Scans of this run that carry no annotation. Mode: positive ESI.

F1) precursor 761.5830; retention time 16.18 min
761.574 100
734.430 10
607.388 20
557.287 12
548.339 15
445.276 9
362.938 10
215.162 14
211.094 12
211.033 10

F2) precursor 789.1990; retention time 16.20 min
789.207 100
772.000 6
722.273 11
699.466 5
697.239 4
591.355 6
447.421 5
434.911 4
371.286 16
285.102 8

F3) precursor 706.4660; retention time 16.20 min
706.460 100
687.494 14
663.448 12
577.337 7
551.309 7
451.271 10
441.314 7
353.258 7
263.141 17
175.043 10

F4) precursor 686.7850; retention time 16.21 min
670.839 94
631.402 79
603.984 85
551.489 85
487.220 82
438.287 100
425.107 67
418.940 67
410.886 91
406.981 76

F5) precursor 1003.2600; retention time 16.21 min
1003.256 100
922.939 4
823.203 3
736.249 16
702.184 3
486.347 3
343.027 4
230.943 3
192.113 5

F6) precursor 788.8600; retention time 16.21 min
788.863 100
757.999 3
591.359 3
585.456 3
557.822 3
549.953 5
473.084 4
371.931 3
343.198 3
179.174 5

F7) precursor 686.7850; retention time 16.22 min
629.003 66
527.546 63
466.232 68
460.104 58
459.293 92
363.291 100
329.204 87
273.176 71
243.941 68
89.058 58

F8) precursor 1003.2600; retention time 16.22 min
1003.246 100
949.842 3
886.608 4
645.378 4
458.023 8

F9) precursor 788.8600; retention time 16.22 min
788.851 100
777.542 20
776.718 58
747.012 14
732.446 21
619.849 40
592.294 16
249.149 15
231.198 23
203.968 16

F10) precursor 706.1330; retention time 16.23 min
706.130 100
687.470 13
677.425 9
665.911 10
664.459 21
663.458 13
496.813 10
452.973 10
291.147 8
284.288 11

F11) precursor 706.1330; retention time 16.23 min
706.132 100
651.429 24
607.414 54
533.855 46
510.325 27
491.275 24
476.543 23
401.071 31
392.020 30
286.950 27

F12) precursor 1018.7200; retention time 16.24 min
1018.733 100
997.462 16
972.288 15
860.813 33
774.899 17
768.458 24
542.408 13
434.824 59
415.304 25
396.075 13

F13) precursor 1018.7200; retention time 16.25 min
1018.711 100
1011.620 5
937.959 4
865.669 4
834.143 4
716.370 3
651.317 3
626.508 6
622.909 3
155.113 3

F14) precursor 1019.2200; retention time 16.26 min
1019.208 100
979.114 3
886.938 3
620.947 3
577.267 2
159.129 3
104.109 3

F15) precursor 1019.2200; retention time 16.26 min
1019.218 100
998.345 5
936.963 3
906.958 3
792.876 3
730.953 3
712.466 5
682.342 3
482.083 3
351.232 4

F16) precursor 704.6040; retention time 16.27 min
658.562 26
564.515 46
554.369 30
506.045 27
468.307 100
438.782 30
371.738 27
255.239 29
182.978 31
117.093 37

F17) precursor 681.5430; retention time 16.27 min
681.552 97
664.634 100
641.338 22
607.147 35
582.880 21
545.514 20
539.039 22
387.137 23
288.125 24
280.264 23

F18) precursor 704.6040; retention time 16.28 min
561.482 53
525.840 76
516.341 45
511.164 74
504.323 41
463.306 65
440.115 49
409.783 100
347.056 53
172.960 43

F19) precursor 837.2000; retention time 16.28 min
837.195 100
775.969 6
658.364 10
565.885 9
564.420 6
549.146 8
511.827 6
436.402 10
283.048 9
172.117 17

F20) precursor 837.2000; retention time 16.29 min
837.199 100
670.974 5
667.146 7
628.914 7
507.097 4
476.385 5
463.363 4
358.082 4
356.079 3
283.055 3

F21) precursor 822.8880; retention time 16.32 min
803.206 65
767.063 53
680.216 74
640.477 100
489.325 72
441.302 49
311.301 49
298.251 47
225.251 44
127.143 51

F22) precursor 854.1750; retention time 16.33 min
854.187 100
838.800 14
809.763 10
654.340 10
642.073 12
509.189 12
311.328 9

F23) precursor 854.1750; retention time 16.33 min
854.162 100
837.904 9
837.842 10
773.695 19
734.521 9
532.984 18
467.321 19

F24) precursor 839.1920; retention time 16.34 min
839.199 100
753.932 5
713.210 6
646.992 8
622.263 6
487.334 5
467.309 9
436.177 11
409.117 8
87.041 4

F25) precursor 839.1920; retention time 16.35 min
803.639 35
763.039 100
756.695 57
679.667 48
670.916 52
415.052 85
376.783 33
335.235 33
281.049 45

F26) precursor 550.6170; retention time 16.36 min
511.373 27
504.296 26
494.264 25
461.223 100
440.225 40
415.079 34
397.272 26
297.102 25
245.128 70

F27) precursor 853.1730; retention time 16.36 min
853.182 100
793.470 7
771.972 10
768.338 9
742.560 14
674.531 6
587.940 14
509.004 7
339.183 7
161.028 7

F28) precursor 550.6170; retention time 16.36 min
327.091 96
307.160 100
244.933 72
114.056 96
74.097 72

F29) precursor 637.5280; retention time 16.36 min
609.399 100
581.445 94
400.102 55
331.984 82
305.138 55
231.104 64
229.139 85
217.084 64

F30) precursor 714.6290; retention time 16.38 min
714.638 100
692.785 4
687.457 4
686.816 4
524.028 5
520.406 8
437.315 3
409.182 4
311.209 3
101.062 3

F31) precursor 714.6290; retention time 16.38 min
659.219 54
614.940 51
599.867 57
583.352 71
477.234 66
433.277 100
400.836 100
313.107 71
280.192 51

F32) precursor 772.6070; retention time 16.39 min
772.617 100
646.885 7
523.482 7
345.291 8
296.114 9
295.104 12
282.054 6
221.097 8
221.088 7
161.056 6

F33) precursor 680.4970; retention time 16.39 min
680.488 100
635.376 29
598.958 30
597.983 33
555.522 34
521.061 37
504.960 38
431.268 26
413.201 30
334.283 44

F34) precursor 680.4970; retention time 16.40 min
662.602 94
653.448 54
638.650 77
545.349 74
522.711 57
489.166 83
444.983 57
189.056 100

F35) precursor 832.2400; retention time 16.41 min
832.252 9
832.228 8
429.097 7
429.083 9
356.075 25
355.072 100
281.060 8
281.048 20
221.091 7
221.080 7

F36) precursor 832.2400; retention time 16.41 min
832.239 12
503.109 6
430.094 5
429.093 7
357.072 5
356.082 8
356.069 6
355.071 100
281.054 22
221.087 9

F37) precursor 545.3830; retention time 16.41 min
426.290 100
384.111 100
376.124 86
373.145 79
315.150 86
314.127 86
275.161 89
177.041 68
146.999 71
126.974 68

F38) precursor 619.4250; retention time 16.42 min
578.488 31
547.277 30
504.193 33
449.957 30
387.249 100
305.054 30
240.156 30

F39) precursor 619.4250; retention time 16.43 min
584.437 56
541.017 92
538.470 100
491.281 56
390.442 56
389.258 56
291.206 58
240.160 50
239.148 50
109.972 56

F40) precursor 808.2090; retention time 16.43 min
808.206 100
710.481 33
615.229 40
611.058 34
565.919 36
551.050 36
493.791 45
444.175 33
234.155 36
177.116 45

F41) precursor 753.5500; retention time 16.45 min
739.981 45
670.188 100
623.302 79
611.349 86
607.392 95
529.560 52
427.035 43
365.142 74
293.981 48
259.092 71

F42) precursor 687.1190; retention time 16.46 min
687.116 100
604.990 18
463.304 15
450.102 14
320.194 14
222.113 17

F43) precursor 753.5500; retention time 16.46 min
753.559 100
750.162 6
736.991 4
715.571 4
698.487 5
679.468 5
426.327 7
414.167 4
392.277 6
226.936 5

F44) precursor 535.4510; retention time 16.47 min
520.164 53
492.184 50
410.166 63
403.745 58
365.044 47
263.957 100
248.959 68
100.109 63

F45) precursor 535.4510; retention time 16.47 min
415.048 93
315.152 50
245.081 100
217.077 50
196.852 78
189.012 50
173.052 50
147.065 50
132.991 78
100.085 55

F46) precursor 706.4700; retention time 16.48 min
706.479 100
683.985 1
663.466 2
663.415 1
635.959 3
606.684 3
582.463 1
553.355 1
536.677 1
238.987 1

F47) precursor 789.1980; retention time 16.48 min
789.197 100
773.225 14
766.194 12
611.911 15
568.974 11
535.902 12
466.033 17
437.133 15
313.275 11
256.952 11

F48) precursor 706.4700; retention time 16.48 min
706.480 100
700.833 1
694.757 1
689.465 1
641.927 2
624.975 1
560.631 1
528.029 2
418.080 1
383.087 1

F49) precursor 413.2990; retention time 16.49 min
396.187 62
355.057 53
328.121 59
243.948 100
219.014 88
162.953 53
142.952 62
116.994 53

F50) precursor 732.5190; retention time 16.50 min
732.526 95
553.288 100
548.411 44
479.255 51
333.032 51
216.912 44

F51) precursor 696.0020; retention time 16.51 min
688.006 89
584.977 82
447.894 64
386.983 100
385.183 64
308.892 89
100.108 68

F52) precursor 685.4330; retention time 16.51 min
685.440 100
672.630 18
643.171 23
629.709 25
602.947 19
561.121 16
493.002 38
362.932 14
300.174 15
218.922 26

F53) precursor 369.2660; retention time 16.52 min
369.267 80
362.310 67
309.166 83
268.131 77
221.157 100
214.220 83
165.082 60
111.109 63
107.962 70
90.986 67

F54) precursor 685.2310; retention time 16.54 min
584.398 11
430.921 18
414.879 36
414.862 20
413.937 9
362.924 38
288.930 15
288.919 16
242.927 15
226.956 100

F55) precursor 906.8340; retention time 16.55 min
634.920 30
566.898 59
498.911 33
498.895 31
430.913 100
362.939 28
286.863 15
226.948 34
174.955 23
158.969 17

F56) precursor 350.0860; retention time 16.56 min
346.897 39
268.073 65
268.065 100
263.148 33
222.873 70
222.842 44
221.859 38
220.888 51
212.895 43
194.863 33

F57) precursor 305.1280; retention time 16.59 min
223.906 66
204.823 53
203.922 100
203.913 47
186.909 58
182.899 47
182.863 53
136.930 50
90.979 69

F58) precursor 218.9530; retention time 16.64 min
202.079 7
141.019 13
141.008 12
136.930 23
132.959 8
128.066 8
118.921 100
115.055 7
115.048 8
92.049 9

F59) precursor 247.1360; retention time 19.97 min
193.970 6
189.105 6
188.907 6
187.886 7
165.118 8
149.098 10
148.089 15
130.905 6
124.088 100
123.943 6

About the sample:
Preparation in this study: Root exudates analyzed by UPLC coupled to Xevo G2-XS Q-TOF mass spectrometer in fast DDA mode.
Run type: pooled QC
Study: CoverCrop RootExudates LCMS/MS DDA
